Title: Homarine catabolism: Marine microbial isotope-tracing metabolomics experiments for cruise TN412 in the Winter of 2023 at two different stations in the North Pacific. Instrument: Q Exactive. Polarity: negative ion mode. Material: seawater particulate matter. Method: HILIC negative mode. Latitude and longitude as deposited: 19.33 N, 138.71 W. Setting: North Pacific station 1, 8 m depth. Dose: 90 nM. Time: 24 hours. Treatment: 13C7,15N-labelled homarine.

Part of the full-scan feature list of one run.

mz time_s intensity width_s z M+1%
210.078 1318 1.1e5 19 - -
183.067 1318 1.0e5 26 - -
176.082 1318 9.4e4 28 - -
226.073 1318 7.0e4 24 - -
131.060 1318 6.1e4 20 - -
163.051 1318 6.0e4 33 - -
157.011 1318 5.2e4 9 - -
237.089 1318 4.7e4 14 - -
189.078 1319 3.4e5 31 - -
110.024 1319 1.5e5 29 - -
79.029 1319 1.5e5 34 - -
162.078 1319 1.3e5 25 - -
117.045 1319 1.1e5 31 - -
177.041 1319 1.0e5 23 - -
188.082 1319 7.8e4 18 - -
108.032 1319 7.5e4 19 - -
116.034 1319 7.1e4 38 - -
242.105 1319 6.5e4 33 - -
89.023 1319 5.6e4 60 - -
180.041 1319 5.5e4 21 - -
78.918 1319 5.3e4 27 - -
197.083 1319 5.2e4 25 - -
152.082 1319 5.2e4 18 - -
187.073 1319 5.2e4 8 - -
122.054 1319 4.9e4 32 - -
84.021 1319 4.3e4 6 - -
186.933 1319 4.2e4 7 - -
98.024 1320 4.6e5 29 - -
96.008 1320 2.5e5 32 - -
127.050 1320 1.8e5 25 - -
97.003 1320 1.0e5 38 - -
72.008 1320 9.9e4 44 - -
96.044 1320 8.0e4 27 - -
61.027 1320 7.9e4 30 - -
96.019 1320 7.1e4 27 - -
156.041 1320 7.0e4 33 - -
118.004 1320 6.0e4 12 - -
80.024 1320 5.4e4 16 - -
171.138 1320 5.2e4 24 - -
110.037 1320 4.7e4 8 - -
140.046 1321 3.0e5 16 - -
164.046 1321 3.0e5 26 - -
166.061 1321 3.0e5 39 - -
113.035 1321 2.6e5 25 - -
61.115 1321 1.9e5 22 - -
135.030 1321 1.8e5 25 - -
205.073 1321 1.7e5 20 - -
147.030 1321 1.5e5 24 - -
156.056 1321 1.3e5 25 - -
100.039 1321 1.3e5 32 - -
92.049 1321 1.2e5 173 - -
132.019 1321 1.2e5 15 - -
107.037 1321 1.0e5 9 - -
176.057 1321 9.3e4 19 - -
135.038 1321 9.2e4 10 - -
218.068 1321 7.8e4 12 - -
112.051 1321 7.5e4 19 - -
137.071 1321 7.5e4 28 - -
153.030 1321 7.5e4 30 - -
143.045 1321 6.1e4 6 - -
215.069 1321 5.6e4 24 - -
221.944 1321 4.8e4 10 - -
194.057 1321 4.8e4 17 - -
134.059 1321 4.6e4 8 - -
126.066 1321 4.6e4 8 - -
147.055 1322 1.0e5 32 - -
229.084 1322 7.7e4 25 - -
244.084 1322 6.2e4 31 - -
149.082 1322 6.2e4 31 - -
124.014 1322 5.1e4 25 - -
141.020 1323 4.4e4 14 - -
129.055 1324 4.7e4 13 - -
135.067 1325 1.3e5 32 - -
172.051 1325 1.2e5 16 - -
165.041 1325 8.6e4 27 - -
100.003 1325 7.8e4 39 - -
132.039 1325 6.8e4 20 - -
96.032 1325 6.4e4 28 - -
160.070 1325 6.1e4 18 - -
240.089 1325 6.0e4 24 - -
239.105 1325 5.6e4 14 - -
124.039 1325 5.4e4 27 - -
89.013 1326 3.1e5 28 - -
135.055 1326 2.3e5 30 - -
108.039 1326 1.6e5 29 - -
185.083 1326 1.3e5 34 - -
141.001 1326 1.3e5 56 - -
228.089 1326 1.2e5 27 - -
203.093 1326 1.1e5 28 - -
95.060 1326 9.4e4 29 - -
210.059 1326 8.9e4 24 - -
93.028 1326 8.7e4 32 - -
190.062 1326 8.3e4 29 - -
230.105 1326 8.2e4 32 - -
167.057 1326 7.3e4 32 - -
186.067 1326 5.4e4 29 - -
91.012 1326 5.3e4 6 - -
186.042 1326 4.8e4 7 - -
137.046 1327 1.5e5 25 - -
214.081 1327 1.4e5 91 - -
151.050 1327 1.3e5 31 - -
149.071 1327 4.4e4 15 - -
267.100 1327 4.4e4 6 - -
174.974 1327 4.3e4 11 - -
111.019 1328 3.6e5 28 - -
94.040 1328 1.2e5 12 - -
103.029 1328 6.6e4 24 - -
143.045 1328 6.5e4 8 - -
80.024 1329 5.3e4 10 - -
147.067 1330 4.7e5 30 - -
97.040 1330 4.5e5 32 - -
69.008 1330 4.3e5 28 - -
111.055 1330 4.1e5 29 - -
138.066 1330 3.6e5 31 - -
149.046 1330 3.6e5 32 - -
152.046 1330 3.1e5 25 - -
67.029 1330 3.1e5 25 - -
84.019 1330 2.9e5 11 - -
73.016 1330 2.8e5 17 - -
123.019 1330 2.4e5 30 - -
98.035 1330 2.3e5 28 - -
139.050 1330 2.3e5 29 - -
173.083 1330 2.0e5 37 - -
201.078 1330 1.9e5 28 - -
191.057 1330 1.9e5 22 - -
184.062 1330 1.6e5 29 - -
112.039 1330 1.5e5 29 - -
161.082 1330 1.3e5 38 - -
159.030 1330 1.2e5 14 - -
168.041 1330 1.1e5 30 - -
123.030 1330 9.4e4 34 - -
85.040 1330 8.9e4 33 - -
182.056 1330 8.8e4 36 - -
153.066 1330 8.1e4 5 - -
168.077 1330 7.9e4 36 - -
199.073 1330 7.4e4 30 - -
99.055 1330 7.4e4 25 - -
144.019 1330 7.3e4 15 - -
126.019 1330 7.3e4 28 - -
125.071 1330 7.1e4 34 - -
119.048 1330 7.0e4 21 - -
127.014 1330 5.8e4 12 - -
230.068 1330 5.6e4 23 - -
112.003 1330 5.4e4 47 - -
170.056 1330 4.7e4 10 - -
192.089 1330 4.5e4 22 - -
157.051 1330 4.7e5 30 - -
125.035 1330 4.6e5 28 - -
116.024 1330 3.9e5 30 - -
119.024 1330 3.6e5 30 - -
161.046 1330 3.4e5 31 - -
137.035 1330 3.2e5 32 - -
99.019 1330 3.1e5 28 - -
120.019 1330 2.2e5 10 - -
138.030 1330 1.9e5 38 - -
198.078 1330 1.9e5 25 - -
193.073 1330 1.8e5 25 - -
117.020 1330 1.7e5 28 - -
76.003 1330 1.5e5 24 - -
119.060 1330 1.4e5 29 - -
84.008 1330 1.4e5 27 - -
126.030 1330 1.2e5 28 - -
143.035 1330 1.2e5 5 - -
158.035 1330 1.1e5 33 - -
155.036 1330 9.6e4 7 - -
119.035 1330 8.6e4 13 - -
185.046 1330 8.2e4 22 - -
164.065 1330 7.7e4 34 - -
174.041 1330 6.8e4 24 - -
269.116 1330 5.2e4 7 - -
152.082 1330 5.1e4 11 - -
190.081 1330 5.1e4 19 - -
231.089 1330 4.7e4 6 - -
64.005 1330 4.6e4 6 - -
77.013 1330 4.2e4 6 - -
134.071 1332 2.1e5 36 - -
219.088 1333 7.8e4 34 - -
80.916 1333 6.9e4 42 - -
155.045 1333 6.6e4 37 - -
115.050 1333 6.4e4 32 - -
218.104 1333 6.3e4 29 - -
188.046 1333 5.4e4 6 - -
158.054 1333 4.6e4 5 - -
162.067 1334 4.2e5 32 - -
133.040 1334 3.2e5 28 - -
146.035 1334 3.1e5 31 - -
187.062 1334 2.8e5 32 - -
202.073 1334 2.1e5 32 - -
174.067 1334 1.9e5 26 - -
190.073 1334 1.8e5 32 - -
115.029 1334 1.4e5 38 - -
199.062 1334 1.2e5 25 - -
232.084 1334 1.1e5 20 - -
200.094 1334 1.0e5 32 - -
149.035 1334 9.4e4 36 - -
180.077 1334 9.3e4 14 - -
243.100 1334 8.0e4 34 - -
189.041 1334 7.8e4 13 - -
255.100 1334 7.7e4 30 - -
61.027 1334 7.2e4 18 - -
